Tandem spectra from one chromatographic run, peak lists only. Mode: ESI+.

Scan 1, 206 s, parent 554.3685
114.126 100
182.115 88
235.127 40
260.182 69
266.129 37
307.143 37
315.144 37
485.282 47
513.207 37
552.303 43

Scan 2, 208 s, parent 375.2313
149.092 18
171.087 18
255.169 16
313.180 17
354.247 31
355.242 20
357.199 15
372.210 17
372.251 24
373.196 100

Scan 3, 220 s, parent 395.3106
295.204 55
318.203 27
357.206 22
375.268 31
377.279 100
378.286 33
379.298 34
380.272 22
393.218 25
393.277 86

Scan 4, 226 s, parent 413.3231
277.190 27
279.207 29
295.200 45
297.218 53
313.209 25
377.279 30
393.277 67
394.280 33
395.292 100
411.286 50

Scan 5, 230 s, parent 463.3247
135.115 68
200.105 57
313.204 69
333.113 56
375.265 61
377.180 56
427.279 72
444.255 66
445.288 100
461.265 66

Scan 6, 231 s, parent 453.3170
201.995 45
227.159 23
270.102 26
297.114 24
328.024 100
374.194 33
414.282 23
433.305 23
435.277 32
451.278 67

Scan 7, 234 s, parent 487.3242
437.263 100
438.264 24
451.285 27
453.292 37
455.272 62
456.278 27
467.274 24
469.291 88
470.295 23
485.287 63

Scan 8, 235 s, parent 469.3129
211.089 12
329.147 14
393.199 12
424.299 17
437.264 28
450.263 14
451.280 100
452.281 58
453.288 14
467.273 72

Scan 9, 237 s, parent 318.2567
147.113 54
166.120 48
180.134 59
207.159 49
208.169 100
240.982 47
244.167 49
300.229 89
301.233 47
316.225 71

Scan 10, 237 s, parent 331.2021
99.059 53
136.972 45
166.952 57
215.075 49
250.019 58
254.099 49
256.178 46
265.156 47
265.210 49
313.211 100

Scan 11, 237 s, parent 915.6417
189.122 9
451.281 55
452.282 19
465.274 8
467.275 29
468.277 8
469.289 100
470.296 37
471.291 8
487.297 8

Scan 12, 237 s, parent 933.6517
437.265 36
451.281 36
452.279 18
455.278 17
467.274 19
469.289 70
470.295 30
471.296 21
487.302 100
488.305 15

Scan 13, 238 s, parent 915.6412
189.123 7
451.279 52
452.282 8
453.292 8
467.274 14
468.272 9
469.290 100
470.296 37
471.293 12
487.305 6

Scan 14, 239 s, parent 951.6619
413.152 11
437.261 21
451.289 14
453.290 13
469.294 24
470.289 12
485.279 18
487.303 100
488.307 39
491.277 11

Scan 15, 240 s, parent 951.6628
437.261 28
438.272 11
451.280 9
453.297 12
455.272 14
469.299 21
485.271 11
487.301 100
488.308 36
489.306 19

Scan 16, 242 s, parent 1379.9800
451.282 61
453.298 25
469.292 100
470.299 18
487.303 86
488.306 28
915.591 30
916.605 26
933.605 51
934.613 43

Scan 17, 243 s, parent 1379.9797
451.279 61
452.286 31
469.292 100
470.297 31
487.302 96
488.306 32
915.584 22
916.597 20
933.606 47
934.608 25

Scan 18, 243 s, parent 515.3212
164.105 37
211.057 44
220.161 35
258.149 37
285.124 36
298.024 34
307.148 47
366.252 35
419.200 100
420.206 62

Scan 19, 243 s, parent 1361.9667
424.296 10
451.278 98
452.281 36
453.291 8
469.291 100
470.297 37
471.297 10
915.596 63
916.600 35
917.606 13

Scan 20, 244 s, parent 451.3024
155.080 62
378.292 55
395.286 100
411.283 69
412.285 56
422.271 64
440.271 56
448.298 78
448.770 66
449.253 65

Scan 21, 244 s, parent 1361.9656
424.292 14
451.279 91
452.280 18
453.290 9
469.288 100
470.293 34
915.594 68
916.598 34
917.590 9
918.601 12

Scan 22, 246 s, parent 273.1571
159.112 29
197.028 25
225.122 27
234.124 56
235.135 30
243.130 78
244.141 50
252.135 100
261.144 27
264.141 28

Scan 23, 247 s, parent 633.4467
197.054 50
251.034 49
290.166 100
300.175 49
308.176 83
312.166 49
555.275 51
595.099 55
631.297 79
631.407 68

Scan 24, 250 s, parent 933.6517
229.161 13
325.168 24
437.265 29
451.282 45
467.282 17
469.287 100
470.298 17
471.295 24
487.298 68
488.302 26

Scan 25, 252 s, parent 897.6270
295.217 9
310.971 9
403.244 9
451.281 100
452.281 41
455.312 11
469.289 30
470.298 12
471.317 11
614.117 9

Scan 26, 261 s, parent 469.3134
173.093 15
267.172 12
285.148 11
424.288 19
435.282 13
451.279 100
451.380 12
452.287 43
453.290 23
467.273 12

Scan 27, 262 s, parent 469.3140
175.114 5
189.122 6
424.289 7
425.298 5
433.272 5
435.285 10
451.281 100
452.284 38
453.296 18
454.297 6

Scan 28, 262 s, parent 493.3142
131.092 74
288.917 69
310.234 62
397.164 67
400.257 100
402.237 85
410.272 68
451.253 65
455.312 92
491.292 93

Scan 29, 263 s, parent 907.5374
222.153 6
264.877 7
313.190 6
437.191 100
437.274 6
438.195 32
439.194 10
470.308 8
504.238 6
779.659 6

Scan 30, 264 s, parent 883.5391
151.915 7
233.068 9
437.190 100
438.201 16
439.198 16
453.174 8
453.255 7
467.281 7
468.266 10
481.850 6

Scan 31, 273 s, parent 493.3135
183.089 85
235.132 100
287.245 85
288.916 86
308.898 90
395.019 93
442.836 83
444.748 93
470.937 88
491.303 97

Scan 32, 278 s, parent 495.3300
147.118 20
274.962 21
420.293 27
426.656 23
431.976 20
437.299 55
437.341 20
439.281 27
455.317 37
493.288 100

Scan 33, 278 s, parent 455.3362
105.071 18
131.086 18
185.129 24
407.286 51
419.292 100
420.298 44
435.292 20
437.304 48
438.305 35
453.290 27

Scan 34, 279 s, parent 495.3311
96.955 56
213.049 56
353.247 49
366.156 59
408.300 65
419.285 100
420.299 52
437.305 75
455.309 61
493.288 81

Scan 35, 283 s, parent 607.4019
135.054 13
201.016 10
239.157 8
413.234 9
444.266 9
495.306 100
496.313 48
497.313 16
546.102 8
604.336 9

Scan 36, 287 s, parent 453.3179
142.078 19
143.086 20
217.153 18
323.019 21
376.265 18
419.289 100
420.295 38
437.308 89
439.318 19
451.283 24

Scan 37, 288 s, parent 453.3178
336.212 19
407.292 56
417.290 23
419.293 63
420.298 38
435.284 31
437.300 100
438.305 21
439.350 20
451.278 31

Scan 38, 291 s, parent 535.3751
121.109 32
180.139 32
262.181 41
263.183 32
343.230 33
475.927 38
495.305 100
496.305 34
497.320 46
533.267 34

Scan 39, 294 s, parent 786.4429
337.106 51
337.197 53
430.200 46
524.276 100
594.479 45
659.915 62
697.358 96
699.374 74
715.358 89
716.406 47

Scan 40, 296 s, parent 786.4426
337.105 71
337.206 56
356.900 64
400.183 69
524.272 89
525.279 81
661.368 59
698.358 100
699.370 56
716.386 56

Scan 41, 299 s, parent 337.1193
119.085 70
189.128 71
202.092 75
223.142 87
231.148 71
241.143 100
256.137 73
257.017 79
299.255 73
314.163 78

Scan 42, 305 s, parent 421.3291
157.103 53
159.114 89
189.169 53
191.087 67
191.930 61
273.949 54
275.176 61
294.212 66
361.255 100
419.261 83

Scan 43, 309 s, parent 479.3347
159.116 33
185.132 29
203.987 23
211.147 23
398.224 23
421.304 100
422.317 51
439.317 89
440.325 25
477.290 30

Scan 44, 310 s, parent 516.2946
421.309 34
422.312 14
439.324 6
455.270 6
479.311 100
513.314 11
513.349 10
514.254 22
514.321 6
514.357 6

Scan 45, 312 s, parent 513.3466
159.115 60
162.015 55
208.133 60
262.173 56
342.117 65
400.192 56
453.255 55
498.262 65
510.321 93
511.322 100

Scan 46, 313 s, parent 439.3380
169.099 19
185.126 10
211.150 12
213.165 10
419.289 16
420.291 15
421.306 100
422.311 51
423.302 14
423.327 12

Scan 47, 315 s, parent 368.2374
105.070 71
135.119 77
159.120 73
201.149 88
308.198 70
323.173 100
325.981 73
337.703 73
350.216 77
366.297 93

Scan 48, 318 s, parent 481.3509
170.027 19
185.139 20
216.104 24
249.123 21
256.025 23
267.144 22
319.036 20
324.033 20
464.278 34
479.312 100

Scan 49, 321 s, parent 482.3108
159.110 24
163.020 20
213.162 33
409.790 20
421.313 25
440.206 18
454.328 22
479.308 100
480.253 20
480.314 51

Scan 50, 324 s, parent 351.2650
121.096 63
228.029 61
233.989 77
273.148 63
293.304 70
297.169 61
309.170 80
310.143 62
336.263 70
349.239 100

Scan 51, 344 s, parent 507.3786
160.000 95
266.128 69
326.895 70
327.179 83
375.030 78
443.184 97
447.254 78
465.298 78
469.324 100
470.332 89

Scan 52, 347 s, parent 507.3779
163.112 71
241.155 61
246.148 62
273.173 59
449.232 74
460.129 66
469.326 98
485.352 99
489.339 71
490.345 100

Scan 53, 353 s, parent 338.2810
72.032 69
131.082 60
158.119 74
173.132 58
177.154 61
197.130 61
235.138 100
238.127 67
270.152 65
309.188 65

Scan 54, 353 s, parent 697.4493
242.114 17
381.289 20
382.255 24
437.267 30
487.283 18
544.829 17
581.333 21
584.328 100
585.324 27
635.831 20

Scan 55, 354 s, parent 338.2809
133.072 79
179.965 75
225.174 72
255.176 74
283.245 81
284.170 74
290.208 68
293.199 81
323.084 72
323.192 100

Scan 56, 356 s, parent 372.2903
103.043 11
108.079 9
150.074 100
151.077 21
223.204 13
293.196 10
294.923 9
312.252 29
324.151 11
354.260 20

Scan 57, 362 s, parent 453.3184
139.108 68
157.123 47
159.114 57
197.130 94
271.212 67
377.049 51
380.237 50
414.351 47
421.345 100
451.282 82

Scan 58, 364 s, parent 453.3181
121.109 32
157.110 48
159.112 35
183.120 43
185.131 39
199.161 33
207.120 43
404.329 38
421.344 100
451.285 94

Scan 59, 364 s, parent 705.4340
197.038 16
268.112 18
355.139 25
452.198 39
551.263 19
569.272 100
570.275 67
637.338 43
638.338 18
639.338 19

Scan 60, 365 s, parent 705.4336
355.134 10
452.193 14
551.258 10
552.266 6
569.273 100
570.276 47
571.277 12
637.337 46
638.339 14
639.333 6

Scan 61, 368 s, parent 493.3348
134.999 32
136.988 32
156.087 30
215.093 37
223.151 31
242.282 32
293.131 33
369.321 30
453.302 100
479.314 39

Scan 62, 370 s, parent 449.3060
180.984 74
226.949 100
243.936 78
338.265 93
339.282 97
365.199 87
369.144 67
382.250 74
430.341 78
431.196 76

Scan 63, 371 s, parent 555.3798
102.001 48
126.030 45
185.042 50
394.235 48
473.171 53
485.318 52
518.739 47
537.346 100
538.358 51
553.221 85

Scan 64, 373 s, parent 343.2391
177.154 7
189.161 7
243.064 8
277.145 8
303.231 9
320.161 7
325.213 100
325.946 8
327.224 9
332.381 9

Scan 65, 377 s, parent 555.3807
223.103 9
318.146 9
349.843 8
442.074 9
447.194 8
513.297 8
539.334 10
552.305 8
553.255 9
553.337 100

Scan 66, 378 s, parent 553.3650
198.961 48
225.195 47
305.917 54
318.146 100
468.733 48
488.998 49
511.343 67
519.590 53
528.978 57
538.344 55

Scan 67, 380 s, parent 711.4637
288.928 27
313.286 25
374.946 26
383.184 29
439.184 29
598.346 100
599.357 47
641.793 26
655.459 29
709.480 63

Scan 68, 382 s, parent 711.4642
333.174 16
371.182 18
383.225 15
545.400 18
598.347 100
599.344 23
600.361 17
611.393 16
627.363 16
709.427 16

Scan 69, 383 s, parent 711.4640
288.154 9
491.254 7
501.289 9
502.300 8
571.265 7
598.343 100
599.347 55
600.354 8
611.368 9
709.392 7

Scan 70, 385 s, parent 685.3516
136.111 62
180.098 100
206.152 79
283.196 95
297.220 92
311.196 77
479.312 78
595.272 74
667.309 79
671.427 65

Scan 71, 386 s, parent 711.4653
220.092 4
274.139 4
288.157 3
383.227 3
490.253 3
501.290 6
584.329 3
598.344 100
599.348 32
600.353 6

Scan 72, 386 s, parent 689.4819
100.110 73
170.115 39
180.096 62
198.109 67
214.143 36
220.167 36
311.196 100
456.302 41
576.380 32
661.447 50

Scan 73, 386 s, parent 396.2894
198.128 45
199.141 64
205.191 69
213.127 43
223.152 60
231.139 50
369.316 72
370.310 46
379.296 100
394.328 68

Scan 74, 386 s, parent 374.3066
97.100 20
103.041 23
126.099 22
150.074 100
213.208 19
221.222 28
274.144 19
314.266 51
356.278 29
356.362 28

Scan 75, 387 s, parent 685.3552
170.115 57
180.102 100
198.108 40
220.166 39
224.165 40
228.157 70
297.215 38
593.273 96
613.308 39
667.315 47

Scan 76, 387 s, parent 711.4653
220.092 6
274.139 5
333.178 3
490.251 5
501.288 9
584.325 3
598.346 100
599.348 32
600.353 5

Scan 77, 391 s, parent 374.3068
95.086 15
111.123 11
150.074 100
151.077 15
314.264 19
315.270 16
337.310 15
354.334 26
355.329 28
357.289 14

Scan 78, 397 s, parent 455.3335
107.084 51
108.092 58
137.063 49
250.240 53
323.174 56
389.200 63
435.320 52
439.300 78
453.293 100
453.342 52

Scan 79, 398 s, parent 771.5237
135.064 7
226.948 8
298.131 7
359.250 7
366.233 7
396.272 100
397.277 30
455.315 8
516.319 8
694.784 7

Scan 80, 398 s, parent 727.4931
125.091 39
226.946 43
243.113 40
243.942 45
376.250 46
429.733 44
453.306 41
640.225 40
685.448 44
725.438 100

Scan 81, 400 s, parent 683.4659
134.087 46
226.952 70
396.268 100
397.274 67
399.233 41
415.218 41
467.309 58
559.198 38
673.920 38
681.471 46

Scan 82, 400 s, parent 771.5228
238.102 66
243.945 60
273.080 61
295.131 51
396.270 100
435.290 61
566.885 57
585.755 51
619.401 57
668.243 51

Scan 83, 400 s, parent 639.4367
199.089 56
215.087 64
270.999 67
307.873 69
396.264 62
420.299 64
553.297 58
583.306 64
596.314 100
622.366 79

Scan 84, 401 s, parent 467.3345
177.106 55
211.107 55
287.289 54
363.313 61
398.263 55
399.714 61
420.287 55
449.259 74
465.298 100
465.408 61

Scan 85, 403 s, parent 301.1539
119.084 89
121.097 100
123.115 65
129.076 70
186.137 66
197.127 78
245.081 95
267.232 66
285.220 85
299.146 86

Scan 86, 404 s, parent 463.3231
135.117 71
137.133 67
145.110 62
203.181 65
290.130 62
301.144 70
337.170 78
394.196 70
396.276 100
442.193 67

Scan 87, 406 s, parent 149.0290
103.051 26
121.025 100
133.959 32
134.082 40
135.124 20

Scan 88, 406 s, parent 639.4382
226.964 66
261.034 67
291.158 69
301.137 92
361.166 100
366.260 93
381.119 78
526.322 79
553.293 71
554.303 74

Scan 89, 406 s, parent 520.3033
233.153 31
263.173 29
332.181 100
356.224 32
361.851 26
374.226 67
384.211 29
425.230 33
451.901 32
481.274 26

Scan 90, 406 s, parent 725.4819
301.136 35
396.267 21
426.739 19
448.083 19
452.292 24
520.284 18
576.185 19
612.356 100
613.368 38
723.515 22

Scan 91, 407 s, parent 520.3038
174.946 20
235.128 24
264.253 19
305.168 36
332.180 74
374.228 40
402.227 48
423.222 100
448.279 21
483.346 23

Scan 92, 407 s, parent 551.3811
53.957 45
134.996 45
166.020 81
232.093 47
287.145 90
310.172 49
389.231 49
425.211 64
465.242 100
466.239 64

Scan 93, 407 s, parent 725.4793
220.102 11
238.096 10
301.141 17
343.208 10
396.272 11
397.255 10
504.268 15
612.363 100
613.360 25
614.376 13

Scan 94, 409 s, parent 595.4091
170.087 47
172.060 47
200.103 46
243.116 47
301.139 90
317.121 100
319.230 70
509.275 57
537.523 48
588.216 47

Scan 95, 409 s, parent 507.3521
142.057 34
171.061 56
259.119 65
296.032 42
381.188 58
382.192 43
421.216 100
462.177 41
467.314 43
492.412 42

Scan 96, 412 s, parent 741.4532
179.085 51
301.142 74
363.211 42
400.181 42
416.205 47
628.324 67
629.333 44
737.496 100
739.407 49
739.515 49

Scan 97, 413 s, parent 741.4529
208.107 32
301.133 32
441.347 33
539.129 28
628.336 83
629.340 52
630.345 38
737.515 100
738.516 40
739.507 30

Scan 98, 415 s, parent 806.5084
126.054 31
164.105 100
192.100 41
220.097 38
224.198 25
289.152 42
480.244 35
490.323 50
518.319 42
725.442 19

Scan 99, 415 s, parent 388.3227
110.104 15
133.104 16
150.074 100
151.075 24
260.092 19
275.226 18
323.166 16
328.283 51
371.206 81
371.802 15

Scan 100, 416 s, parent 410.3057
159.142 62
181.096 79
221.127 100
269.185 58
271.157 83
305.109 60
377.277 62
381.312 75
393.317 71
394.316 57

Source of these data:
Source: Cyanobacteria
Mass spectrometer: maXis
Preparation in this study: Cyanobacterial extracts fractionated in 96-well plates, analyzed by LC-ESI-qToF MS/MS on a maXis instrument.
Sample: method: LC-ESI-qToF MS/MS, maXis
Data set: Cyanobacteria
